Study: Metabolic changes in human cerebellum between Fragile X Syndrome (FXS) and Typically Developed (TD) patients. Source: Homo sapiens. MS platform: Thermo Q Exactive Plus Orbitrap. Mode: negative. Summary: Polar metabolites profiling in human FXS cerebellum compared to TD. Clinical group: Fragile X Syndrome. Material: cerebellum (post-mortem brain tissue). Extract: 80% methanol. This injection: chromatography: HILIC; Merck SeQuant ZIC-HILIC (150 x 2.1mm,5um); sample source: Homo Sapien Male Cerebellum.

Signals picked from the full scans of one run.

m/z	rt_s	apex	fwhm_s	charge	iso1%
146.071	18	5.5e4	6	-	-
166.061	18	5.4e4	4	-	-
152.045	18	5.0e4	6	-	-
225.089	18	4.7e4	6	-	-
201.077	18	4.3e4	6	-	-
216.089	18	4.0e4	6	-	-
116.024	18	3.8e4	6	-	-
139.050	18	3.5e4	4	-	-
214.072	18	3.1e4	6	-	-
191.057	18	3.1e4	6	-	-
100.003	18	2.9e4	6	-	-
210.078	18	2.7e4	6	-	-
127.050	18	2.6e4	9	-	-
114.935	18	2.3e4	4	-	-
112.050	18	2.3e4	7	-	-
224.094	18	2.3e4	4	-	-
241.084	18	2.1e4	4	-	-
133.991	20	1.8e5	9	-	-
100.984	23	1.1e5	6	-	-
122.032	26	2.1e4	20	-	-
124.000	29	2.0e4	7	-	-
156.066	29	2.0e4	7	-	-
183.138	30	2.0e4	19	-	-
203.093	30	2.0e4	6	-	-
134.035	32	1.9e5	6	-	-
92.024	32	1.9e5	6	-	-
148.051	32	1.8e5	6	-	-
136.051	32	1.7e5	6	-	-
120.056	32	1.7e5	6	-	-
150.066	32	1.6e5	6	-	-
75.007	32	1.6e5	25	-	-
130.040	32	1.5e5	6	-	-
82.028	32	1.5e5	6	-	-
131.035	32	1.5e5	6	-	-
105.045	32	1.4e5	6	-	-
163.062	32	1.4e5	6	-	-
157.051	32	1.3e5	6	-	-
124.050	32	1.3e5	6	-	-
99.019	32	1.3e5	6	-	-
186.078	32	1.3e5	6	-	-
